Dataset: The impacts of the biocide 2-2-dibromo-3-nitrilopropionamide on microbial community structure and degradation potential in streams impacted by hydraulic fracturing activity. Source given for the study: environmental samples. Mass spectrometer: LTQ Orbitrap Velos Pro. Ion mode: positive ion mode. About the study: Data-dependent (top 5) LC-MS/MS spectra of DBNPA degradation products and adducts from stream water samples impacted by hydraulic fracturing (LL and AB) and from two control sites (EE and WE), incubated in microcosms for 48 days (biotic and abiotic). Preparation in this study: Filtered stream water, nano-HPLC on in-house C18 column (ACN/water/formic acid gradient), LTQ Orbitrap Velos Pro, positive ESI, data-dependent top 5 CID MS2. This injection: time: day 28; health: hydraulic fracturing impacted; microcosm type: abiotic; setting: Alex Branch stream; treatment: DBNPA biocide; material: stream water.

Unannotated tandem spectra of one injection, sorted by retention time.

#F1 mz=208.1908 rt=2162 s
Big peaks, over 33%	178.909,196.920
Mid-size peaks, 8 to 33%	54.079,57.040,80.886,100.085,101.035,132.849,163.820,177.120

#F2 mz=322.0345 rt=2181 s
Big peaks, over 33%	304.024
Mid-size peaks, 8 to 33%	303.040,322.035

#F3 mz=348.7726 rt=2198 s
Big peaks, over 33%	321.051,340.259,340.761
Mid-size peaks, 8 to 33%	276.728,303.040,331.071
Small peaks, up to 8%	277.229,285.241,331.254,343.307

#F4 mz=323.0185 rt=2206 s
Big peaks, over 33%	304.024,323.019
Mid-size peaks, 8 to 33%	295.024,305.028
Small peaks, up to 8%	251.034

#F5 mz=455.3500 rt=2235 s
Big peaks, over 33%	436.336,455.349
Mid-size peaks, 8 to 33%	209.165,210.168,337.232
Small peaks, up to 8%	210.149,226.191,227.195,336.228,418.326

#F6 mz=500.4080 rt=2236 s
Big peaks, over 33%	482.305
Mid-size peaks, 8 to 33%	337.212,338.215,383.237,455.349,456.325,464.295,482.105
Small peaks, up to 8%	444.290,481.987

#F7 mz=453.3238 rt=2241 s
Big peaks, over 33%	435.334
Mid-size peaks, 8 to 33%	209.165,226.192,336.229,436.338
Small peaks, up to 8%	210.149,343.308,417.324

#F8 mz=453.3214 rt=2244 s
Big peaks, over 33%	435.334
Mid-size peaks, 8 to 33%	209.165,336.229,436.338
Small peaks, up to 8%	210.149,226.192,417.323

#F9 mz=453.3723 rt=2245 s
Big peaks, over 33%	435.334
Mid-size peaks, 8 to 33%	209.165,336.229
Small peaks, up to 8%	210.149,226.192,417.323,436.337

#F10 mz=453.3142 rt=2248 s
Big peaks, over 33%	435.336
Mid-size peaks, 8 to 33%	209.166,336.230
Small peaks, up to 8%	210.150,226.193,417.325

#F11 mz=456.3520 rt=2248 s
Big peaks, over 33%	437.339,456.352
Mid-size peaks, 8 to 33%	209.165,210.168,337.232,338.234
Small peaks, up to 8%	211.172,227.195,419.329,435.333

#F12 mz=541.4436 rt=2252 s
Big peaks, over 33%	201.102,523.113
Mid-size peaks, 8 to 33%	453.343,506.107,523.332
Small peaks, up to 8%	202.106,450.316,455.319,486.337,524.117

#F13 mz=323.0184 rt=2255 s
Big peaks, over 33%	304.024,323.019
Mid-size peaks, 8 to 33%	251.034,295.024,305.028

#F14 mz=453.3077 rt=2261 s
Big peaks, over 33%	435.334
Mid-size peaks, 8 to 33%	209.165,336.229
Small peaks, up to 8%	210.149,226.192,417.323

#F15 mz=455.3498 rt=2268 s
Big peaks, over 33%	436.336,455.350
Mid-size peaks, 8 to 33%	209.165,210.168,337.232
Small peaks, up to 8%	226.191,227.195,336.228,418.326,437.340

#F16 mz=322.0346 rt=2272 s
Big peaks, over 33%	304.024
Mid-size peaks, 8 to 33%	303.040,322.035

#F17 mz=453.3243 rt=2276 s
Big peaks, over 33%	435.334
Mid-size peaks, 8 to 33%	209.165,336.229
Small peaks, up to 8%	210.149,226.192,417.323

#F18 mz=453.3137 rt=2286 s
Big peaks, over 33%	435.334
Mid-size peaks, 8 to 33%	209.165,336.229
Small peaks, up to 8%	210.149,226.192,417.323

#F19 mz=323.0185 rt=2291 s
Big peaks, over 33%	304.024,323.019
Mid-size peaks, 8 to 33%	251.034,295.024,305.028

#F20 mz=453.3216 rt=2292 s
Big peaks, over 33%	435.333
Mid-size peaks, 8 to 33%	209.165,336.228
Small peaks, up to 8%	210.149,226.192,417.323

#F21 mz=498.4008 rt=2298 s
Big peaks, over 33%	481.106,481.304
Mid-size peaks, 8 to 33%	159.093,337.213,382.236,454.349,455.325,463.294,480.989,482.109

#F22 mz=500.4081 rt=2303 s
Big peaks, over 33%	482.306
Mid-size peaks, 8 to 33%	338.216,383.237,453.338,455.350,464.297,481.734,482.106
Small peaks, up to 8%	355.242,483.302

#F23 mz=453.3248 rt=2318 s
Big peaks, over 33%	435.333
Mid-size peaks, 8 to 33%	209.165,336.228
Small peaks, up to 8%	210.149,226.192,417.323

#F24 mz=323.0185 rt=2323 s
Big peaks, over 33%	304.024,323.019
Mid-size peaks, 8 to 33%	251.034,295.024
Small peaks, up to 8%	305.028

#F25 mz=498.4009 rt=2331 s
Big peaks, over 33%	481.105
Mid-size peaks, 8 to 33%	159.092,272.197,337.213,382.235,454.349,480.988,481.304,481.736,482.108

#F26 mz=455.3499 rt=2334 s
Big peaks, over 33%	436.336,455.350
Mid-size peaks, 8 to 33%	209.165,210.168,337.232
Small peaks, up to 8%	211.152,226.192,227.195,336.228,418.326

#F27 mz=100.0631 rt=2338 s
Big peaks, over 33%	72.068
Small peaks, up to 8%	70.921,85.098,93.923,95.999

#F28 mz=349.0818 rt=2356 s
Big peaks, over 33%	340.259
Mid-size peaks, 8 to 33%	276.728,321.051,349.082
Small peaks, up to 8%	227.176,285.241,303.040,331.071,331.254,343.307

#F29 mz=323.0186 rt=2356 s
Big peaks, over 33%	304.024,323.019
Mid-size peaks, 8 to 33%	251.034,295.024,305.028

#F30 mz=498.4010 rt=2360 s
Big peaks, over 33%	453.345,481.105
Small peaks, up to 8%	138.092,159.092,184.098,244.816,399.676,419.248,480.989,481.343

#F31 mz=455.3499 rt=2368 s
Big peaks, over 33%	436.336,455.350
Mid-size peaks, 8 to 33%	209.165,210.168,337.232,437.339
Small peaks, up to 8%	226.192,227.195,336.228,418.326

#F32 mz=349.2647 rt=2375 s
Big peaks, over 33%	321.051,340.259
Mid-size peaks, 8 to 33%	276.728,303.040,331.071,349.264
Small peaks, up to 8%	201.102,285.241,339.753,343.307

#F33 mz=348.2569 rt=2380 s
Big peaks, over 33%	339.252
Mid-size peaks, 8 to 33%	275.720,321.051
Small peaks, up to 8%	267.867,284.725,303.040,330.247,331.071

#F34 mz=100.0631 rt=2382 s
Big peaks, over 33%	72.068
Mid-size peaks, 8 to 33%	58.065,72.081
Small peaks, up to 8%	63.095

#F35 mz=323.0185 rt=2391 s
Big peaks, over 33%	304.024,323.019
Mid-size peaks, 8 to 33%	251.034,295.024,305.028
Small peaks, up to 8%	223.039

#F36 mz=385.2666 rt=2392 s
Big peaks, over 33%	368.077
Mid-size peaks, 8 to 33%	334.727,362.738,367.093
Small peaks, up to 8%	277.003,277.981,350.066,357.023,367.065,376.269

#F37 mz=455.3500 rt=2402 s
Big peaks, over 33%	436.336,455.350
Mid-size peaks, 8 to 33%	209.165,210.168,337.232,437.339
Small peaks, up to 8%	226.192,227.195,336.228,418.326

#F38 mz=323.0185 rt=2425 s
Big peaks, over 33%	304.024,323.019
Mid-size peaks, 8 to 33%	251.034,295.024
Small peaks, up to 8%	223.039,305.028

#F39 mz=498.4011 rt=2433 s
Big peaks, over 33%	481.341
Mid-size peaks, 8 to 33%	255.171,337.213,355.224
Small peaks, up to 8%	245.187,354.277,463.330,471.356

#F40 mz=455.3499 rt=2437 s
Big peaks, over 33%	436.337,437.340,455.350
Mid-size peaks, 8 to 33%	209.165,210.168,337.232
Small peaks, up to 8%	226.191,227.195,336.228,418.326

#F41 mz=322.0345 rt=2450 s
Big peaks, over 33%	304.024
Mid-size peaks, 8 to 33%	303.040,322.035

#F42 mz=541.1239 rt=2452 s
Big peaks, over 33%	201.103,202.106,524.118
Small peaks, up to 8%	449.071,523.109,524.081,541.117

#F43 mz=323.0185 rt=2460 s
Big peaks, over 33%	304.024,323.019
Small peaks, up to 8%	295.024,305.028

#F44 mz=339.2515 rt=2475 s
Big peaks, over 33%	290.707,330.738
Mid-size peaks, 8 to 33%	282.194,330.246
Small peaks, up to 8%	210.149,241.004,267.207,275.720,307.202

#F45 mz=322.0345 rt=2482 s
Big peaks, over 33%	304.024
Mid-size peaks, 8 to 33%	322.035
Small peaks, up to 8%	305.028

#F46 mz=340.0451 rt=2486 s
Big peaks, over 33%	322.035
Mid-size peaks, 8 to 33%	210.149,276.728,330.737,331.254
Small peaks, up to 8%	227.175,290.707,291.209,322.071,330.246

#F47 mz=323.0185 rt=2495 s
Big peaks, over 33%	304.024,323.019
Small peaks, up to 8%	305.028

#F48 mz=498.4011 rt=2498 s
Big peaks, over 33%	453.345
Mid-size peaks, 8 to 33%	369.240,383.238,480.355,480.987,481.104,481.340
Small peaks, up to 8%	184.025,304.016,480.038

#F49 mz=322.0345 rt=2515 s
Big peaks, over 33%	304.024
Mid-size peaks, 8 to 33%	322.035

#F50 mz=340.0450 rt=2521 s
Big peaks, over 33%	322.035
Mid-size peaks, 8 to 33%	210.149,276.728,330.246,330.749,331.254
Small peaks, up to 8%	227.175,275.720,312.051,322.072

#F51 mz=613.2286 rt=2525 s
Big peaks, over 33%	505.104,568.172
Mid-size peaks, 8 to 33%	413.077,594.423
Small peaks, up to 8%	256.854,302.992,471.354,544.146,573.277,595.430

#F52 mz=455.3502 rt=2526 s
Big peaks, over 33%	436.337,437.339,455.350
Mid-size peaks, 8 to 33%	209.165,210.168,337.232
Small peaks, up to 8%	226.191,227.195,336.228,418.326

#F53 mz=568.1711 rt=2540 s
Big peaks, over 33%	351.070,368.077,369.080,506.106,524.117,551.164
Mid-size peaks, 8 to 33%	201.102,202.106,350.066
Small peaks, up to 8%	476.117

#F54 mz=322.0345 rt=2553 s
Big peaks, over 33%	304.024,322.035
Mid-size peaks, 8 to 33%	303.040

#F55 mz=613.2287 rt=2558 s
Big peaks, over 33%	505.104,568.172,590.361,594.388,595.390
Mid-size peaks, 8 to 33%	382.233,413.077,549.364,589.861,590.863

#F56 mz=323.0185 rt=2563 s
Big peaks, over 33%	304.024,323.019
Mid-size peaks, 8 to 33%	305.028
Small peaks, up to 8%	251.034,295.024

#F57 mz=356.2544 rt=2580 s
Big peaks, over 33%	347.741
Mid-size peaks, 8 to 33%	282.194,284.210,290.707,291.199,347.249
Small peaks, up to 8%	292.723,338.216,338.736,340.259

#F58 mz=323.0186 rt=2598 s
Big peaks, over 33%	304.024,323.019
Mid-size peaks, 8 to 33%	305.028
Small peaks, up to 8%	251.034,295.024

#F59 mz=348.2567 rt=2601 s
Big peaks, over 33%	339.744
Mid-size peaks, 8 to 33%	276.212,290.707,330.738,339.252
Small peaks, up to 8%	226.144,267.867,282.194,284.725,321.051

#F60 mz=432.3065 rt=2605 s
Big peaks, over 33%	320.919,387.091,414.080
Mid-size peaks, 8 to 33%	321.923,322.916
Small peaks, up to 8%	210.950,318.922,319.926,386.087,414.145

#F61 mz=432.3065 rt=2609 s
Big peaks, over 33%	320.919,322.916
Mid-size peaks, 8 to 33%	208.953,210.950,318.922,388.092,415.082
Small peaks, up to 8%	321.924,354.895,415.206

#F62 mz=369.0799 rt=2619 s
Big peaks, over 33%	337.212
Mid-size peaks, 8 to 33%	210.149,242.175,350.066,351.069
Small peaks, up to 8%	227.176,228.159

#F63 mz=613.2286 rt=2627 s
Big peaks, over 33%	355.223,595.370
Mid-size peaks, 8 to 33%	337.212,449.312,467.323,471.354,568.171,577.359,589.858,590.360

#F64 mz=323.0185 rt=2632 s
Big peaks, over 33%	304.024,323.019
Mid-size peaks, 8 to 33%	305.028
Small peaks, up to 8%	251.034,295.024

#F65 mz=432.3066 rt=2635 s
Big peaks, over 33%	320.919,322.916,387.090,414.080
Mid-size peaks, 8 to 33%	210.951,386.088
Small peaks, up to 8%	208.953,318.922,321.923,414.145

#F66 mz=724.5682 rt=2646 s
Big peaks, over 33%	706.456
Mid-size peaks, 8 to 33%	524.117,611.384,678.499,688.444
Small peaks, up to 8%	376.703,473.725,566.924,679.406,691.113

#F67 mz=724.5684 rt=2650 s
Big peaks, over 33%	707.470
Mid-size peaks, 8 to 33%	608.401,681.491,689.459
Small peaks, up to 8%	337.212,580.409,611.480,669.456,707.576,708.450

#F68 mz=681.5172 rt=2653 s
Big peaks, over 33%	681.518
Mid-size peaks, 8 to 33%	436.337,662.505
Small peaks, up to 8%	209.165,336.228,337.232,435.334,453.364,454.347,663.509

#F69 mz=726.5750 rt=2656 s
Big peaks, over 33%	708.473
Mid-size peaks, 8 to 33%	609.405,682.494,690.460
Small peaks, up to 8%	337.211,499.370,612.482,672.449,681.460,723.218

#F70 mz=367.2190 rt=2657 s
Big peaks, over 33%	358.214,358.715
Mid-size peaks, 8 to 33%	245.130,349.209
Small peaks, up to 8%	209.165,236.125,254.135,349.710,357.217,357.709

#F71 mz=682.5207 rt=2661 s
Big peaks, over 33%	682.525
Mid-size peaks, 8 to 33%	436.339,437.342,663.512
Small peaks, up to 8%	209.166,327.286,336.230,337.234,435.336,664.515

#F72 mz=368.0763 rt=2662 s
Big peaks, over 33%	350.066,358.214,358.715
Mid-size peaks, 8 to 33%	209.165,245.130,349.209,359.215
Small peaks, up to 8%	236.124,322.035,349.710

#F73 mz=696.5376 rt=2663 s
Big peaks, over 33%	678.499
Mid-size peaks, 8 to 33%	453.342,454.347,469.339,470.342
Small peaks, up to 8%	353.206,436.336,452.332,580.377,679.481

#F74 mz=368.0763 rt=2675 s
Big peaks, over 33%	350.066,351.069,359.215
Mid-size peaks, 8 to 33%	359.716,360.212
Small peaks, up to 8%	209.165,350.211

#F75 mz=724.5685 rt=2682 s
Big peaks, over 33%	707.471
Mid-size peaks, 8 to 33%	608.403,681.492,689.461
Small peaks, up to 8%	337.211,529.504,583.451,611.489,663.476,680.460

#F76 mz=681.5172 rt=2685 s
Big peaks, over 33%	681.519
Mid-size peaks, 8 to 33%	435.334,436.337,662.506,663.509
Small peaks, up to 8%	209.165,336.229,337.232,437.340,453.364

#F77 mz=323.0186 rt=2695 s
Big peaks, over 33%	304.024,323.019
Mid-size peaks, 8 to 33%	305.028
Small peaks, up to 8%	251.034,295.024

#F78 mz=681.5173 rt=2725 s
Big peaks, over 33%	662.507,681.520
Mid-size peaks, 8 to 33%	435.335,436.338,663.510
Small peaks, up to 8%	209.166,336.229,337.233,453.365,563.401

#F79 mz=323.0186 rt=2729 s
Big peaks, over 33%	304.024,323.019
Mid-size peaks, 8 to 33%	295.024,305.028
Small peaks, up to 8%	251.034

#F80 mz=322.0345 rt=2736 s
Big peaks, over 33%	304.024
Mid-size peaks, 8 to 33%	303.040,322.035

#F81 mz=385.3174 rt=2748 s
Big peaks, over 33%	368.077
Mid-size peaks, 8 to 33%	367.092
Small peaks, up to 8%	175.002,277.003,334.728,335.228,350.067,357.059,367.065,375.759

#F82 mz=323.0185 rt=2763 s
Big peaks, over 33%	304.024,323.019
Mid-size peaks, 8 to 33%	295.024,305.028
Small peaks, up to 8%	251.034

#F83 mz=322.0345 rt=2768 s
Big peaks, over 33%	304.024
Mid-size peaks, 8 to 33%	303.040,322.035

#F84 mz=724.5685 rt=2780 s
Big peaks, over 33%	523.113,524.118,707.542
Mid-size peaks, 8 to 33%	204.818,347.887,540.597,563.343,651.399,679.408,715.063

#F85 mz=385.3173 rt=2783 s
Big peaks, over 33%	368.077
Mid-size peaks, 8 to 33%	367.093
Small peaks, up to 8%	175.003,334.727,335.229,350.066,357.059,357.087,375.294

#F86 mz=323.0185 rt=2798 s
Big peaks, over 33%	304.024,323.019
Mid-size peaks, 8 to 33%	305.028
Small peaks, up to 8%	251.034,295.024

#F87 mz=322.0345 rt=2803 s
Big peaks, over 33%	304.024
Mid-size peaks, 8 to 33%	303.040,322.035

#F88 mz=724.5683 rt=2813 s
Big peaks, over 33%	523.113,524.117
Mid-size peaks, 8 to 33%	506.106,631.153
Small peaks, up to 8%	309.146,505.101,613.146,630.159,679.412,706.203

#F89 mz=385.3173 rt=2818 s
Big peaks, over 33%	368.077
Mid-size peaks, 8 to 33%	334.728,367.092
Small peaks, up to 8%	175.003,335.230,350.066,353.207,357.058,357.086,375.293

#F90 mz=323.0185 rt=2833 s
Big peaks, over 33%	304.024,323.019
Mid-size peaks, 8 to 33%	295.024,305.028
Small peaks, up to 8%	251.034

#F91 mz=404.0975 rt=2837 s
Big peaks, over 33%	359.060,386.068
Mid-size peaks, 8 to 33%	395.276
Small peaks, up to 8%	117.995,182.217,237.829,260.792,307.815,382.927,388.096

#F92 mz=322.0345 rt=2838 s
Big peaks, over 33%	304.024
Mid-size peaks, 8 to 33%	303.040,322.035

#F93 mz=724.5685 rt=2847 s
Big peaks, over 33%	523.114,524.117
Mid-size peaks, 8 to 33%	505.104,506.107,706.201,706.452
Small peaks, up to 8%	247.822,429.158,631.156,706.527

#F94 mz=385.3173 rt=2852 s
Big peaks, over 33%	368.077
Mid-size peaks, 8 to 33%	334.728,367.093
Small peaks, up to 8%	175.003,277.002,350.066,357.060,357.086

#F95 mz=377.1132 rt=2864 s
Big peaks, over 33%	349.082,377.113
Mid-size peaks, 8 to 33%	321.051,331.071
Small peaks, up to 8%	303.040

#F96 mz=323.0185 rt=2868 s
Big peaks, over 33%	304.024,323.019
Mid-size peaks, 8 to 33%	295.024,305.028
Small peaks, up to 8%	251.034

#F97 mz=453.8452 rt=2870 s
Big peaks, over 33%	435.333
Mid-size peaks, 8 to 33%	209.165,336.228,453.845
Small peaks, up to 8%	210.149,226.191,417.323,444.338

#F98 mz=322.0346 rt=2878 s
Big peaks, over 33%	304.024
Mid-size peaks, 8 to 33%	303.040,322.035

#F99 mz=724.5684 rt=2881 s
Big peaks, over 33%	523.113,524.117
Mid-size peaks, 8 to 33%	505.103,506.106
Small peaks, up to 8%	475.833,571.123,604.575,699.457,706.199,715.057

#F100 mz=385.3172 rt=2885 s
Big peaks, over 33%	368.077
Mid-size peaks, 8 to 33%	367.092
Small peaks, up to 8%	175.003,334.728,350.066,357.059,362.769
